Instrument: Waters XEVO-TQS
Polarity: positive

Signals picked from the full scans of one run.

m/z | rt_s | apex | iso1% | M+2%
388.031 | 515 | 1.3e8 | - | -
387.967 | 515 | 1.3e8 | - | -
387.903 | 515 | 1.3e8 | - | -
387.839 | 515 | 1.3e8 | - | -
388.351 | 515 | 1.3e8 | - | -
388.479 | 515 | 1.3e8 | - | -
388.543 | 515 | 1.3e8 | - | -
388.287 | 515 | 1.3e8 | - | -
387.775 | 515 | 1.3e8 | - | -
388.415 | 515 | 1.3e8 | - | -
371.063 | 515 | 8.4e7 | - | -
371.383 | 515 | 7.7e7 | - | -
370.871 | 515 | 7.0e7 | - | -
389.375 | 515 | 6.3e7 | - | -
371.511 | 515 | 6.0e7 | - | -
370.743 | 515 | 5.8e7 | - | -
370.679 | 515 | 4.4e7 | - | -
393.281 | 515 | 4.2e7 | - | -
393.025 | 515 | 3.9e7 | - | -
392.897 | 515 | 3.8e7 | - | -
393.153 | 515 | 3.7e7 | - | -
393.089 | 515 | 3.7e7 | - | -
393.345 | 515 | 3.6e7 | - | -
392.961 | 515 | 3.5e7 | - | -
393.409 | 515 | 3.4e7 | - | -
392.769 | 515 | 3.2e7 | - | -
392.833 | 515 | 3.2e7 | - | -
389.696 | 515 | 3.0e7 | - | -
408.840 | 515 | 2.4e7 | - | -
409.096 | 515 | 2.3e7 | - | -
409.352 | 515 | 2.2e7 | - | -
409.224 | 515 | 2.1e7 | - | -
409.416 | 515 | 2.0e7 | - | -
393.601 | 515 | 2.0e7 | - | -
372.216 | 515 | 1.8e7 | - | -
389.824 | 515 | 1.7e7 | - | -
416.139 | 515 | 1.7e7 | - | -
371.895 | 515 | 1.6e7 | - | -
217.064 | 515 | 1.6e7 | - | -
216.936 | 515 | 1.5e7 | - | -
188.696 | 515 | 1.4e7 | - | -
188.247 | 515 | 1.4e7 | - | -
188.375 | 515 | 1.3e7 | - | -
149.632 | 515 | 1.3e7 | - | -
388.607 | 517 | 1.3e8 | - | -
388.671 | 517 | 1.3e8 | - | -
387.711 | 517 | 1.3e8 | - | -
388.735 | 517 | 1.1e8 | - | -
388.799 | 517 | 9.9e7 | - | -
371.255 | 517 | 8.9e7 | - | -
371.191 | 517 | 8.7e7 | - | -
388.863 | 517 | 8.5e7 | - | -
371.319 | 517 | 8.1e7 | - | -
371.127 | 517 | 8.1e7 | - | -
370.999 | 517 | 7.7e7 | - | -
370.935 | 517 | 7.5e7 | - | -
371.447 | 517 | 7.3e7 | - | -
388.927 | 517 | 7.2e7 | - | -
389.119 | 517 | 6.9e7 | - | -
370.807 | 517 | 6.8e7 | - | -
389.247 | 517 | 6.7e7 | - | -
389.183 | 517 | 6.5e7 | - | -
389.055 | 517 | 6.4e7 | - | -
388.991 | 517 | 6.4e7 | - | -
389.311 | 517 | 5.9e7 | - | -
389.503 | 517 | 5.7e7 | - | -
371.575 | 517 | 5.6e7 | - | -
389.439 | 517 | 5.6e7 | - | -
387.647 | 517 | 5.4e7 | - | -
389.567 | 517 | 4.3e7 | - | -
389.632 | 517 | 3.9e7 | - | -
371.639 | 517 | 3.8e7 | - | -
392.705 | 517 | 3.7e7 | - | -
393.217 | 517 | 3.4e7 | - | -
371.703 | 517 | 3.2e7 | - | -
393.473 | 517 | 2.9e7 | - | -
409.288 | 517 | 2.6e7 | - | -
409.032 | 517 | 2.6e7 | - | -
389.760 | 517 | 2.5e7 | - | -
409.160 | 517 | 2.4e7 | - | -
371.767 | 517 | 2.4e7 | - | -
408.968 | 517 | 2.4e7 | - | -
393.537 | 517 | 2.4e7 | - | -
409.480 | 517 | 2.1e7 | - | -
416.203 | 517 | 2.0e7 | - | -
416.331 | 517 | 1.8e7 | - | -
371.831 | 517 | 1.8e7 | - | -
372.088 | 517 | 1.8e7 | - | -
416.267 | 517 | 1.7e7 | - | -
409.544 | 517 | 1.7e7 | - | -
416.075 | 517 | 1.7e7 | - | -
389.888 | 517 | 1.6e7 | - | -
416.395 | 517 | 1.6e7 | - | -
416.459 | 517 | 1.5e7 | - | -
187.927 | 517 | 1.5e7 | - | -
187.991 | 517 | 1.4e7 | - | -
415.947 | 517 | 1.3e7 | - | -
188.311 | 517 | 1.3e7 | - | -
342.314 | 517 | 1.2e7 | - | -
59.267 | 517 | 1.2e7 | - | -
187.863 | 517 | 1.2e7 | - | -
188.440 | 517 | 1.0e7 | - | -
408.904 | 519 | 2.4e7 | - | -
416.011 | 519 | 1.6e7 | - | -
188.119 | 519 | 1.6e7 | - | -
188.055 | 519 | 1.2e7 | - | -
187.799 | 519 | 1.2e7 | - | -
467.617 | 521 | 1.7e7 | - | -
138.745 | 521 | 1.1e7 | - | -
462.303 | 523 | 5.1e7 | - | -
462.175 | 523 | 4.9e7 | - | -
462.111 | 523 | 4.9e7 | - | -
462.431 | 523 | 4.6e7 | - | -
462.495 | 523 | 4.5e7 | - | -
462.623 | 523 | 3.3e7 | - | -
462.687 | 523 | 3.0e7 | - | -
462.815 | 523 | 2.4e7 | - | -
462.751 | 523 | 2.2e7 | - | -
462.879 | 523 | 1.7e7 | - | -
463.007 | 523 | 1.6e7 | - | -
466.913 | 523 | 1.6e7 | - | -
463.391 | 523 | 1.6e7 | - | -
467.361 | 523 | 1.5e7 | - | -
466.977 | 523 | 1.5e7 | - | -
462.367 | 525 | 5.4e7 | - | -
462.239 | 525 | 4.8e7 | - | -
461.983 | 525 | 4.6e7 | - | -
461.919 | 525 | 4.4e7 | - | -
462.047 | 525 | 4.4e7 | - | -
461.855 | 525 | 4.2e7 | - | -
462.559 | 525 | 3.8e7 | - | -
461.791 | 525 | 3.2e7 | - | -
461.727 | 525 | 2.1e7 | - | -
463.135 | 525 | 1.8e7 | - | -
463.263 | 525 | 1.7e7 | - | -
467.041 | 525 | 1.5e7 | - | -
467.105 | 525 | 1.5e7 | - | -
463.455 | 525 | 1.5e7 | - | -
285.517 | 525 | 1.5e7 | - | -
463.071 | 525 | 1.5e7 | - | -
59.075 | 525 | 1.4e7 | - | -
466.785 | 525 | 1.4e7 | - | -
463.199 | 525 | 1.4e7 | - | -
285.197 | 527 | 1.9e7 | - | -
462.943 | 527 | 1.8e7 | - | -
149.824 | 527 | 1.6e7 | - | -
467.297 | 527 | 1.5e7 | - | -
467.233 | 527 | 1.5e7 | - | -
468.641 | 529 | 1.4e7 | - | -
139.001 | 529 | 1.2e7 | - | -
58.883 | 533 | 1.8e7 | - | -
129.267 | 533 | 1.2e7 | - | -
150.016 | 535 | 1.6e7 | - | -
150.336 | 535 | 1.5e7 | - | -
138.809 | 535 | 1.4e7 | - | -
376.442 | 537 | 1.8e7 | - | -
285.325 | 537 | 1.7e7 | - | -
58.755 | 537 | 1.5e7 | - | -
162.952 | 537 | 1.5e7 | - | -
482.407 | 537 | 1.4e7 | - | -
162.760 | 537 | 1.4e7 | - | -
419.661 | 537 | 1.3e7 | - | -
496.429 | 537 | 1.3e7 | - | -
139.321 | 537 | 1.2e7 | - | -
217.192 | 539 | 2.4e7 | - | -
217.128 | 539 | 2.3e7 | - | -
376.313 | 539 | 2.0e7 | - | -
217.384 | 539 | 1.8e7 | - | -
284.941 | 539 | 1.8e7 | - | -
285.261 | 539 | 1.8e7 | - | -
285.453 | 539 | 1.6e7 | - | -
284.813 | 539 | 1.6e7 | - | -
173.262 | 539 | 1.3e7 | - | -
162.632 | 539 | 1.3e7 | - | -
227.374 | 541 | 1.3e8 | - | -
226.862 | 541 | 1.3e8 | - | -
227.246 | 541 | 1.3e8 | - | -
227.182 | 541 | 1.3e8 | - | -
227.118 | 541 | 1.3e8 | - | -
227.054 | 541 | 1.3e8 | - | -
226.990 | 541 | 1.3e8 | - | -
226.926 | 541 | 1.3e8 | - | -
227.310 | 541 | 1.3e8 | - | -
226.798 | 541 | 1.3e8 | - | -
227.438 | 541 | 1.3e8 | - | -
226.734 | 541 | 1.3e8 | - | -
227.502 | 541 | 1.2e8 | - | -
226.670 | 541 | 1.1e8 | - | -
227.566 | 541 | 7.7e7 | - | -
226.606 | 541 | 5.3e7 | - | -
227.630 | 541 | 4.7e7 | - | -
228.335 | 541 | 3.1e7 | - | -
228.014 | 541 | 3.0e7 | - | -
227.758 | 541 | 2.9e7 | - | -
228.206 | 541 | 2.8e7 | - | -
249.146 | 541 | 2.8e7 | - | -
228.142 | 541 | 2.8e7 | - | -
227.950 | 541 | 2.7e7 | - | -
217.000 | 541 | 2.6e7 | - | -
228.270 | 541 | 2.6e7 | - | -
